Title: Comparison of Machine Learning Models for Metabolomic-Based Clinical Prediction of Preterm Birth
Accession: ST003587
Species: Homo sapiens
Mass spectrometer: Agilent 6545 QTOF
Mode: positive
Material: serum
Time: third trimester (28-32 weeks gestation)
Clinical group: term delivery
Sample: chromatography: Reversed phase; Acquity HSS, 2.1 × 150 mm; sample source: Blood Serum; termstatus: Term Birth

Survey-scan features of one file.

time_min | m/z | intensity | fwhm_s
7.58 | 259.093 | 3.7e3 | 4
7.58 | 569.866 | 8.8e2 | 10
7.58 | 448.260 | 8.7e2 | 11
7.59 | 259.094 | 3.4e3 | 5
7.59 | 429.274 | 1.4e3 | 9
7.59 | 726.467 | 1.0e3 | 10
7.59 | 329.157 | 8.6e2 | 4
7.60 | 638.413 | 9.6e2 | 10
7.60 | 549.358 | 9.4e2 | 8
7.60 | 405.249 | 1.1e3 | 3
7.60 | 139.111 | 9.7e2 | 4
7.60 | 136.059 | 9.0e2 | 4
7.61 | 239.124 | 5.0e3 | 4
7.61 | 148.562 | 2.3e3 | 4
7.61 | 199.132 | 1.5e3 | 4
7.61 | 84.960 | 2.3e3 | 120
7.61 | 593.385 | 1.7e3 | 10
7.62 | 289.176 | 1.0e3 | 4
7.63 | 397.181 | 1.2e3 | 5
7.63 | 185.153 | 1.2e3 | 4
7.63 | 281.135 | 2.0e3 | 7
7.64 | 409.218 | 4.1e3 | 4
7.64 | 288.289 | 2.9e3 | 4
7.65 | 132.003 | 2.6e3 | 87
7.65 | 335.181 | 1.8e3 | 5
7.65 | 172.170 | 1.3e3 | 4
7.65 | 367.171 | 1.1e3 | 6
7.65 | 491.281 | 1.7e3 | 13
7.66 | 535.307 | 1.3e3 | 12
7.66 | 286.143 | 2.5e3 | 4
7.66 | 447.255 | 2.2e3 | 17
7.66 | 469.770 | 8.7e2 | 9
7.67 | 579.333 | 8.8e2 | 10
7.68 | 513.294 | 1.3e3 | 10
7.68 | 505.332 | 1.0e3 | 8
7.68 | 98.096 | 2.2e3 | 4
7.68 | 203.088 | 1.0e3 | 3
7.69 | 267.158 | 4.6e3 | 4
7.69 | 182.575 | 4.0e3 | 3
7.69 | 329.133 | 1.2e3 | 4
